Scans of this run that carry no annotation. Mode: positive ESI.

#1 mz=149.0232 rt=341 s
(64.9279, 7),
(105.9541, 4),
(121.0286, 12),
(123.9646, 57),
(124.9679, 6),
(149.0234, 100)

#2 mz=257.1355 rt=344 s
(57.0706, 2),
(71.0862, 2),
(80.9483, 2),
(95.0861, 1),
(98.9839, 1),
(120.9879, 8),
(122.9248, 5),
(140.9590, 6),
(144.1747, 7),
(202.9081, 1),
(238.8812, 7),
(255.1188, 2),
(255.2509, 8),
(257.1358, 100)

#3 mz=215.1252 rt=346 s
(57.0708, 2),
(80.9484, 31),
(88.0764, 2),
(90.9772, 11),
(95.0495, 1),
(111.0443, 1),
(141.0005, 8),
(155.0703, 2),
(158.0271, 6),
(173.0809, 2),
(213.1098, 3),
(213.1458, 1),
(215.1254, 100)

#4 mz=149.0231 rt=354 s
(64.9280, 6),
(105.9541, 3),
(121.0288, 12),
(123.9645, 60),
(124.9681, 5),
(149.0233, 100)

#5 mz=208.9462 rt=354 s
(57.0707, 7),
(80.9483, 5),
(82.9455, 8),
(89.0602, 27),
(101.0966, 3),
(140.9590, 100),
(141.9587, 5),
(149.1329, 3),
(162.9411, 7)

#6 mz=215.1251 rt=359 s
(57.0705, 1),
(80.9485, 32),
(88.0761, 2),
(90.9772, 11),
(95.0496, 2),
(111.0443, 2),
(141.0004, 8),
(155.0703, 2),
(158.0271, 4),
(173.0815, 3),
(213.1096, 3),
(215.1254, 100)

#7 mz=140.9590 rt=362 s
(72.0814, 2),
(74.0971, 2),
(75.9347, 1),
(81.0454, 1),
(95.0860, 2),
(100.0510, 1),
(113.1265, 2),
(116.9719, 13),
(118.9675, 8),
(121.0400, 11),
(139.0501, 8),
(140.9590, 100)

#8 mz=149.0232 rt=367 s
(64.9279, 5),
(105.9540, 5),
(121.0286, 13),
(123.9646, 54),
(124.9683, 5),
(146.9802, 3),
(149.0233, 100)

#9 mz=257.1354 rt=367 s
(57.0705, 2),
(71.0861, 2),
(95.0857, 1),
(98.9846, 2),
(120.9875, 5),
(122.9249, 4),
(140.9589, 2),
(144.1748, 6),
(197.1143, 1),
(238.8817, 5),
(255.1201, 2),
(255.1553, 1),
(255.2512, 5),
(257.1358, 100)

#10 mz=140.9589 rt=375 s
(60.0452, 1),
(64.9077, 2),
(74.0967, 2),
(95.0860, 2),
(116.9721, 14),
(118.9674, 3),
(121.0400, 12),
(127.1459, 1),
(139.0503, 7),
(139.0749, 2),
(139.0955, 2),
(140.9590, 100)

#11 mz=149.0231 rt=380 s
(64.9281, 5),
(105.9539, 4),
(121.0285, 12),
(123.9645, 53),
(124.9680, 5),
(146.9807, 2),
(149.0233, 100)

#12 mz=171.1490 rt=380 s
(72.0451, 15),
(83.0859, 4),
(89.0715, 41),
(109.1017, 3),
(153.0907, 2),
(171.1492, 100)

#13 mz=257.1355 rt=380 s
(57.0705, 2),
(67.0894, 4),
(71.0863, 2),
(98.9848, 1),
(120.9874, 7),
(121.1390, 1),
(122.9243, 2),
(140.9588, 6),
(144.1747, 5),
(223.1349, 1),
(238.8818, 5),
(255.1196, 2),
(255.2508, 6),
(257.1358, 100)

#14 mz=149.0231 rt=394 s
(64.9278, 4),
(105.9537, 5),
(121.0287, 11),
(121.0643, 2),
(123.9645, 45),
(124.9685, 5),
(149.0233, 100)

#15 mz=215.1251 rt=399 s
(57.0707, 1),
(80.9484, 27),
(88.0761, 1),
(90.9772, 9),
(95.0498, 2),
(111.0440, 1),
(141.0004, 9),
(155.0703, 2),
(158.0271, 6),
(173.0811, 2),
(213.1098, 3),
(215.1253, 100)

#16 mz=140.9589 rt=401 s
(58.9860, 2),
(60.0451, 2),
(65.0838, 2),
(68.0216, 2),
(72.0813, 2),
(97.0654, 2),
(116.9724, 18),
(118.9677, 4),
(121.0398, 13),
(122.0434, 3),
(139.0501, 6),
(139.0755, 2),
(139.1115, 2),
(140.9591, 100)

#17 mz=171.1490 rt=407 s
(72.0451, 18),
(83.0861, 3),
(89.0715, 46),
(109.1017, 4),
(153.0911, 3),
(171.1492, 100)

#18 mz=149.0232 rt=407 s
(64.9280, 8),
(105.9541, 4),
(121.0286, 12),
(123.9645, 54),
(124.9685, 5),
(149.0234, 100)

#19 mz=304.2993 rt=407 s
(58.0659, 6),
(59.0498, 2),
(91.0546, 15),
(113.0598, 2),
(200.9267, 2),
(212.2375, 17),
(213.2402, 2),
(218.9360, 1),
(256.8925, 2),
(262.9000, 2),
(280.9104, 3),
(287.8462, 1),
(300.8869, 1),
(304.2997, 100)

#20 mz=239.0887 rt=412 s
(59.0499, 25),
(76.0440, 2),
(81.0704, 2),
(87.0448, 3),
(89.0601, 14),
(90.9771, 11),
(103.0757, 9),
(133.0862, 3),
(158.1544, 2),
(161.1329, 2),
(205.0241, 2),
(214.8957, 2),
(222.9079, 66),
(239.0884, 100)

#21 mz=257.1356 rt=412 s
(57.0706, 2),
(71.0861, 2),
(95.0861, 1),
(98.9844, 2),
(120.9876, 2),
(122.9246, 4),
(140.9589, 2),
(144.1748, 5),
(197.1150, 1),
(237.2306, 1),
(238.8821, 2),
(255.1206, 2),
(255.2508, 4),
(257.1359, 100)

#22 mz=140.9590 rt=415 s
(60.0452, 2),
(68.0228, 2),
(72.0815, 2),
(81.0704, 2),
(95.0861, 1),
(96.0812, 2),
(116.9722, 10),
(118.9673, 6),
(121.0399, 13),
(139.0503, 7),
(140.9589, 100)

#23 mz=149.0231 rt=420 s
(64.9279, 6),
(105.9540, 3),
(121.0287, 11),
(123.9646, 53),
(124.9680, 4),
(149.0234, 100)

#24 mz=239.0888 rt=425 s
(59.0501, 16),
(89.0602, 12),
(90.9771, 10),
(95.0858, 2),
(103.0763, 3),
(133.0860, 3),
(214.8959, 2),
(222.9077, 67),
(239.0884, 100)

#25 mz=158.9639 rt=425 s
(57.0707, 5),
(90.9772, 100),
(102.0919, 30),
(114.0668, 4)

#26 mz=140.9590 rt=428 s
(69.8889, 2),
(115.0452, 2),
(116.9721, 16),
(118.9675, 8),
(121.0397, 14),
(122.0438, 2),
(139.0501, 9),
(139.1231, 2),
(140.9590, 100)

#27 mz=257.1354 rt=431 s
(57.0706, 2),
(71.0860, 3),
(81.0706, 2),
(98.9846, 5),
(120.9872, 5),
(122.9244, 3),
(140.9592, 2),
(144.1745, 7),
(197.1155, 2),
(223.1325, 1),
(238.8830, 5),
(255.1207, 2),
(255.2522, 10),
(257.1358, 100)

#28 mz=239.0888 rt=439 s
(59.0500, 24),
(81.0704, 3),
(89.0601, 17),
(90.9773, 8),
(103.0758, 3),
(109.1017, 3),
(133.0858, 4),
(191.8784, 4),
(213.8895, 2),
(214.8947, 4),
(222.9079, 68),
(239.0882, 100)

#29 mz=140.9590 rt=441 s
(60.0452, 2),
(68.0254, 3),
(69.0455, 2),
(72.0814, 2),
(95.0861, 2),
(97.0654, 2),
(113.9644, 3),
(116.9723, 20),
(118.9676, 8),
(121.0400, 18),
(124.0874, 3),
(139.0502, 10),
(139.0754, 2),
(140.9591, 100)

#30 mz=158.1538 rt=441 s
(57.0707, 2),
(90.9772, 53),
(102.0918, 18),
(114.0665, 3),
(158.1540, 100)

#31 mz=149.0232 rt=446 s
(64.9280, 5),
(105.9542, 4),
(121.0287, 11),
(123.9647, 52),
(124.9683, 6),
(149.0235, 100)

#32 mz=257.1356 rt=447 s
(57.0705, 1),
(67.8890, 2),
(80.9484, 2),
(98.9848, 2),
(111.9686, 1),
(120.9873, 5),
(122.9247, 5),
(140.9594, 1),
(144.1745, 6),
(197.1159, 1),
(238.8820, 6),
(255.1194, 2),
(255.2503, 7),
(257.1360, 100)

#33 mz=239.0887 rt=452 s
(57.0709, 3),
(59.0499, 20),
(89.0600, 16),
(90.9770, 13),
(103.0757, 3),
(104.9925, 10),
(109.1014, 4),
(133.0857, 4),
(135.1168, 3),
(191.8798, 3),
(214.8951, 4),
(220.2230, 3),
(222.9074, 77),
(239.0872, 100)

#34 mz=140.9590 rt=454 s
(50.9636, 2),
(68.0246, 4),
(72.0811, 3),
(81.8690, 2),
(95.0862, 2),
(113.9641, 3),
(116.9721, 25),
(118.9675, 15),
(121.0401, 20),
(123.0559, 4),
(139.0498, 14),
(139.0753, 3),
(140.9589, 100)

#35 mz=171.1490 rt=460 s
(72.0451, 17),
(83.0861, 4),
(89.0715, 46),
(109.1014, 3),
(125.0964, 2),
(153.0908, 2),
(171.1492, 100)

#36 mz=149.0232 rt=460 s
(64.9279, 4),
(105.9540, 4),
(121.0287, 13),
(123.9646, 51),
(124.9683, 4),
(149.0233, 100)

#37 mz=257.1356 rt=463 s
(71.0860, 2),
(98.9849, 1),
(120.9874, 4),
(122.9247, 2),
(129.1273, 1),
(140.9587, 2),
(144.1747, 5),
(197.1156, 2),
(223.1698, 1),
(238.8815, 3),
(243.9583, 1),
(252.7747, 1),
(255.2512, 6),
(257.1357, 100)

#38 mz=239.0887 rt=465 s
(59.0499, 18),
(89.0602, 16),
(90.9770, 9),
(95.0857, 3),
(103.0757, 5),
(104.9924, 2),
(133.0856, 3),
(184.1454, 2),
(191.8796, 3),
(203.1787, 2),
(214.8948, 4),
(222.9076, 67),
(239.0878, 100)

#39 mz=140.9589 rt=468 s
(72.0814, 4),
(74.0970, 4),
(88.9340, 2),
(95.0860, 4),
(100.0510, 3),
(116.9722, 26),
(118.9677, 6),
(121.0397, 18),
(123.0555, 12),
(124.0873, 4),
(132.8769, 3),
(139.0501, 6),
(140.9591, 100)

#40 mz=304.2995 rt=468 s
(58.0658, 5),
(59.0500, 1),
(67.8904, 2),
(90.9772, 1),
(91.0547, 19),
(93.9339, 1),
(113.0602, 4),
(200.9270, 1),
(212.2375, 17),
(213.2418, 2),
(218.9364, 1),
(256.8920, 2),
(280.9113, 4),
(304.2996, 100)

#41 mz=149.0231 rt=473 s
(64.9280, 6),
(105.9538, 3),
(121.0286, 12),
(123.9645, 52),
(124.9679, 4),
(146.9804, 3),
(149.0233, 100)

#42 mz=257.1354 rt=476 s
(57.0706, 2),
(71.0862, 1),
(98.9849, 1),
(109.1017, 1),
(112.9082, 1),
(122.9243, 2),
(140.9586, 1),
(144.1749, 4),
(197.1144, 1),
(223.1694, 1),
(238.8811, 4),
(255.1192, 1),
(255.2504, 5),
(257.1357, 100)

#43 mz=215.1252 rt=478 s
(53.0393, 1),
(57.0707, 2),
(80.9485, 20),
(88.0762, 1),
(90.9772, 7),
(95.0496, 2),
(111.0441, 2),
(141.0004, 10),
(142.0036, 1),
(155.0701, 2),
(158.0271, 7),
(173.0809, 3),
(213.1097, 3),
(215.1254, 100)

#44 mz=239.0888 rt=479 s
(59.0499, 20),
(87.0446, 3),
(89.0602, 18),
(90.9771, 13),
(95.0859, 3),
(103.0757, 5),
(121.1006, 2),
(123.0806, 2),
(133.0857, 5),
(214.8958, 3),
(222.9076, 62),
(239.0875, 100)

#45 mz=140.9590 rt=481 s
(60.0451, 3),
(68.0245, 3),
(72.0813, 2),
(81.0455, 2),
(95.0858, 3),
(113.9639, 3),
(116.9721, 17),
(118.9678, 8),
(121.0398, 16),
(123.0552, 11),
(139.0501, 8),
(140.9590, 100)

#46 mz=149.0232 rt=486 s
(64.9280, 7),
(105.9538, 3),
(121.0286, 13),
(123.9645, 56),
(124.9680, 4),
(149.0233, 100)

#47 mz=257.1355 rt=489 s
(57.0705, 2),
(71.0861, 2),
(98.9847, 2),
(120.9873, 6),
(122.9248, 2),
(144.1743, 5),
(168.9727, 1),
(186.0492, 1),
(197.1144, 2),
(238.8818, 3),
(255.1203, 2),
(255.2514, 9),
(257.1358, 100)

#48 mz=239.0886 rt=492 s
(59.0499, 17),
(80.0536, 2),
(89.0602, 12),
(90.9770, 12),
(95.0859, 3),
(103.0753, 2),
(104.9927, 3),
(133.0861, 2),
(158.1546, 3),
(191.8791, 2),
(214.8951, 3),
(222.9075, 44),
(239.0877, 100)

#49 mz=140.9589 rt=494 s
(60.0456, 3),
(68.0263, 3),
(74.0969, 3),
(83.0499, 3),
(95.0610, 3),
(116.9722, 26),
(118.9677, 14),
(121.0396, 24),
(122.0720, 3),
(123.0552, 3),
(139.0499, 16),
(140.9590, 100)

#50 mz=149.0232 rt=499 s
(64.9280, 6),
(105.9541, 4),
(121.0287, 11),
(123.9646, 52),
(124.9686, 5),
(149.0234, 100)

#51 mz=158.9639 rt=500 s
(57.0706, 3),
(90.9771, 100),
(102.0917, 24),
(114.0665, 3),
(157.0842, 4)

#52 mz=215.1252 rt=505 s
(53.0393, 1),
(57.0706, 1),
(80.9485, 23),
(88.0761, 1),
(90.9771, 9),
(95.0495, 2),
(111.0442, 1),
(141.0005, 9),
(155.0706, 3),
(158.0269, 6),
(173.0810, 2),
(213.1098, 3),
(213.1449, 1),
(215.1254, 100)

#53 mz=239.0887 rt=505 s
(59.0500, 16),
(87.0445, 4),
(89.0603, 13),
(90.9771, 11),
(103.0763, 3),
(104.9925, 4),
(133.0859, 5),
(158.1533, 3),
(191.8789, 3),
(214.8951, 2),
(222.9078, 65),
(237.1493, 3),
(237.1844, 3),
(239.0872, 100)

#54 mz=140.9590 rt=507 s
(50.0519, 3),
(64.8860, 3),
(74.0971, 3),
(80.0284, 3),
(116.9719, 23),
(118.9678, 13),
(121.0399, 28),
(123.0554, 3),
(124.0868, 3),
(139.0502, 13),
(140.9590, 100)

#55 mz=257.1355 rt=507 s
(57.0706, 4),
(71.0862, 2),
(97.1018, 1),
(98.9845, 2),
(100.9297, 1),
(120.9873, 2),
(122.9242, 2),
(144.1744, 6),
(238.8817, 6),
(255.1195, 5),
(255.1544, 2),
(255.2499, 6),
(257.1357, 100)

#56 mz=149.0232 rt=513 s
(64.9280, 7),
(105.9541, 4),
(121.0287, 14),
(123.9646, 59),
(124.9680, 5),
(149.0234, 100)

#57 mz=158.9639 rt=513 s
(57.0706, 3),
(90.9772, 100),
(102.0918, 18),
(157.0839, 5)

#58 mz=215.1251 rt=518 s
(53.0393, 1),
(57.0706, 1),
(80.9484, 22),
(88.0764, 1),
(90.9772, 7),
(95.0496, 1),
(111.0443, 1),
(141.0005, 7),
(155.0707, 2),
(158.0271, 5),
(173.0806, 3),
(213.1102, 3),
(215.1254, 100)

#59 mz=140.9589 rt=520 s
(50.0310, 3),
(72.0813, 4),
(74.0971, 14),
(116.9721, 28),
(118.9676, 7),
(121.0397, 24),
(123.0556, 6),
(124.0872, 7),
(139.0504, 13),
(140.9590, 100)

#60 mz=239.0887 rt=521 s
(52.9705, 2),
(57.0342, 2),
(57.0704, 2),
(59.0499, 15),
(81.0704, 2),
(89.0602, 11),
(90.9770, 12),
(95.0859, 2),
(99.1246, 2),
(103.0756, 3),
(109.1012, 2),
(133.0858, 2),
(222.9075, 43),
(239.0875, 100)

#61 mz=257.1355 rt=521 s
(57.0705, 2),
(71.0862, 2),
(120.9873, 2),
(122.9245, 2),
(138.9415, 1),
(144.1753, 3),
(164.0128, 1),
(197.1142, 1),
(202.0903, 1),
(238.8820, 2),
(255.1197, 2),
(255.2516, 6),
(257.1359, 100)

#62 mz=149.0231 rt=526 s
(64.9280, 5),
(67.0229, 3),
(105.9540, 3),
(121.0286, 13),
(123.9645, 52),
(124.9683, 5),
(146.9804, 2),
(149.0233, 100)

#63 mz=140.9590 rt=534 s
(74.0970, 8),
(113.9638, 4),
(116.9723, 31),
(118.9677, 15),
(121.0398, 23),
(139.0506, 13),
(139.1120, 3),
(140.9590, 100)

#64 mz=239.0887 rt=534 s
(59.0500, 16),
(89.0604, 13),
(90.9771, 13),
(95.0858, 2),
(103.0758, 2),
(104.9927, 4),
(112.9199, 2),
(117.8524, 2),
(133.0859, 3),
(158.1537, 2),
(214.8954, 3),
(222.9077, 46),
(237.1476, 3),
(239.0872, 100)

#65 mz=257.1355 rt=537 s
(57.0707, 2),
(71.0860, 1),
(95.0855, 1),
(98.9846, 3),
(120.9872, 2),
(122.9248, 2),
(141.9699, 1),
(144.1743, 2),
(197.1150, 2),
(222.7620, 1),
(238.8807, 3),
(255.1190, 4),
(255.2507, 7),
(257.1356, 100)

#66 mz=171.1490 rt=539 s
(72.0451, 17),
(83.0861, 4),
(89.0714, 40),
(109.1015, 3),
(125.0963, 2),
(171.1492, 100)

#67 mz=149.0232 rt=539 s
(64.9281, 6),
(105.9541, 5),
(121.0286, 12),
(123.9645, 46),
(124.9685, 5),
(146.9807, 1),
(149.0234, 100)

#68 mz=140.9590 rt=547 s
(72.0815, 4),
(72.9377, 3),
(74.0971, 12),
(81.0452, 3),
(116.9724, 25),
(118.9676, 12),
(121.0398, 28),
(123.0559, 4),
(124.0868, 5),
(139.0498, 6),
(139.0959, 3),
(139.1120, 6),
(140.9590, 100)

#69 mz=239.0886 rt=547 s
(58.0657, 2),
(59.0499, 14),
(87.0445, 3),
(89.0602, 14),
(90.9771, 18),
(95.0861, 3),
(103.0757, 8),
(104.9924, 3),
(133.0860, 3),
(191.8787, 4),
(214.8953, 9),
(222.9075, 53),
(237.1458, 2),
(239.0872, 100)

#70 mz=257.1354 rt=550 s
(57.0705, 2),
(62.9285, 1),
(71.0860, 2),
(98.9850, 1),
(122.9247, 2),
(144.1747, 4),
(229.9451, 1),
(238.8812, 3),
(255.2509, 6),
(257.1357, 100)

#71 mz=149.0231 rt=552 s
(64.9280, 6),
(105.9539, 4),
(121.0286, 11),
(123.9645, 51),
(124.9680, 4),
(149.0233, 100)

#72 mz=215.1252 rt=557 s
(57.0706, 1),
(80.9484, 19),
(88.0763, 1),
(90.9771, 7),
(95.0495, 1),
(111.0442, 1),
(141.0004, 6),
(142.0036, 1),
(155.0703, 2),
(158.0270, 5),
(173.0808, 2),
(213.1099, 3),
(213.1454, 1),
(215.1254, 100)

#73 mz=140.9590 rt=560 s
(55.0550, 3),
(72.0815, 3),
(74.0970, 14),
(81.0448, 3),
(116.0365, 2),
(116.9720, 29),
(118.9400, 3),
(118.9676, 6),
(121.0401, 20),
(123.0555, 3),
(139.0506, 11),
(140.9590, 100)

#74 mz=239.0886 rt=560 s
(59.0500, 21),
(89.0602, 16),
(90.9773, 16),
(104.9928, 4),
(109.1010, 3),
(119.0869, 2),
(131.1175, 2),
(133.0858, 4),
(158.1543, 2),
(191.8792, 5),
(214.8938, 3),
(222.9078, 54),
(237.1460, 2),
(239.0871, 100)

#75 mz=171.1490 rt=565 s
(72.0451, 16),
(83.0860, 4),
(89.0714, 44),
(109.1014, 3),
(125.0967, 2),
(153.0907, 3),
(171.1492, 100)

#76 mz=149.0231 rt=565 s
(64.9280, 5),
(105.9538, 3),
(121.0287, 12),
(123.9645, 54),
(124.9685, 5),
(149.0234, 100)

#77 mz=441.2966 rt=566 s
(57.0706, 5),
(71.0862, 6),
(89.0602, 11),
(121.0320, 4),
(133.0861, 4),
(165.0580, 6),
(271.1195, 4),
(277.1840, 7),
(315.1568, 23),
(325.8622, 4),
(338.8410, 4),
(400.8441, 11),
(421.8173, 5),
(441.2965, 100)

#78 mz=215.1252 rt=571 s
(53.0394, 1),
(57.0707, 2),
(80.9485, 19),
(88.0761, 1),
(90.9772, 7),
(95.0496, 1),
(98.9845, 1),
(111.0443, 1),
(141.0005, 8),
(155.0699, 2),
(158.0271, 4),
(173.0812, 2),
(213.1102, 2),
(215.1254, 100)

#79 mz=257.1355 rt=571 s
(57.0705, 2),
(71.0862, 1),
(73.9550, 1),
(76.9233, 1),
(98.9846, 2),
(122.9247, 2),
(140.9585, 2),
(144.1744, 2),
(171.0628, 1),
(197.1157, 2),
(238.8814, 1),
(255.1205, 2),
(255.2507, 5),
(257.1358, 100)

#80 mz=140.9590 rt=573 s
(60.0450, 3),
(74.0970, 17),
(81.0451, 4),
(95.0609, 4),
(95.0860, 6),
(116.9721, 27),
(118.9676, 8),
(121.0402, 25),
(123.0561, 6),
(124.0872, 6),
(136.1261, 3),
(139.0504, 15),
(139.0749, 5),
(140.9590, 100)

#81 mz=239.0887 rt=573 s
(59.0500, 14),
(81.0702, 2),
(89.0603, 9),
(90.9772, 8),
(103.0759, 2),
(104.9926, 3),
(123.1174, 2),
(133.0857, 3),
(177.1641, 2),
(191.8799, 2),
(202.2166, 2),
(214.8956, 2),
(222.9081, 43),
(239.0873, 100)

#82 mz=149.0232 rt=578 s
(64.9279, 6),
(105.9541, 5),
(121.0287, 12),
(123.9646, 58),
(124.9683, 5),
(149.0234, 100)

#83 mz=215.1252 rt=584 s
(57.0707, 2),
(80.9484, 22),
(88.0760, 1),
(90.9771, 7),
(95.0497, 1),
(111.0442, 1),
(141.0004, 7),
(155.0699, 2),
(158.0272, 5),
(173.0807, 2),
(213.1094, 3),
(213.1457, 1),
(215.1253, 100)

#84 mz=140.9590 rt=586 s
(74.0970, 20),
(81.0451, 3),
(95.0609, 3),
(100.0508, 3),
(116.9724, 29),
(118.9676, 15),
(121.0400, 19),
(139.0504, 16),
(139.0755, 4),
(140.9591, 100)

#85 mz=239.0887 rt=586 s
(57.0706, 3),
(59.0499, 13),
(62.9824, 2),
(89.0602, 12),
(90.9771, 13),
(95.0861, 3),
(103.0760, 3),
(104.9929, 3),
(121.9192, 2),
(191.8796, 2),
(214.8955, 7),
(222.9077, 49),
(237.1872, 2),
(239.0873, 100)

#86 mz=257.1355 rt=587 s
(71.0860, 2),
(98.9847, 2),
(144.1747, 4),
(171.0634, 1),
(197.1163, 1),
(255.1194, 2),
(255.2501, 6),
(257.1359, 100)

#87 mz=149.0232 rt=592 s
(64.9279, 7),
(105.9541, 4),
(121.0286, 11),
(123.9646, 60),
(124.9684, 7),
(149.0234, 100)

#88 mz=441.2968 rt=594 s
(57.0705, 4),
(71.0861, 6),
(89.0601, 14),
(93.0010, 4),
(133.0862, 4),
(165.0585, 7),
(277.1826, 6),
(315.1566, 19),
(325.8657, 4),
(338.8398, 5),
(400.8445, 20),
(421.8170, 7),
(422.8152, 3),
(441.2982, 100)

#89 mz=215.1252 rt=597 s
(57.0708, 1),
(80.9484, 21),
(88.0762, 1),
(90.9772, 6),
(95.0495, 1),
(111.0443, 1),
(141.0005, 10),
(155.0704, 3),
(158.0271, 7),
(173.0807, 3),
(213.1095, 3),
(213.1451, 1),
(215.1254, 100)

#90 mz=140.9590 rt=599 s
(67.0235, 11),
(74.0971, 13),
(113.9638, 4),
(114.0891, 3),
(116.9722, 23),
(118.9675, 12),
(121.0402, 23),
(124.0875, 4),
(139.0501, 12),
(140.9591, 100)

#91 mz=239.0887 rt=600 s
(53.0525, 2),
(59.0499, 14),
(89.0603, 12),
(90.9773, 13),
(95.0861, 4),
(103.0759, 3),
(104.9928, 2),
(131.1182, 2),
(133.0860, 2),
(191.1550, 2),
(191.8790, 4),
(214.8958, 2),
(222.9080, 57),
(239.0889, 100)

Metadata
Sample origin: Thalassiosira weissflogii
Mass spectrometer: Q Exactive Plus
Sample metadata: material: mannose-rich polymer (slime); treatment: hydrogen peroxide hydrolysis (3% H2O2, 50 C, 8 h)
Project: Cut slime Mannose partlial hydrolysis 1-10dilution LC-MS HILIC Orbitrap pos+neg MSMStop5
Tags: polysaccharide, mild acid hydrolysis, Mannose, H2O2 hydrolysis
MassIVE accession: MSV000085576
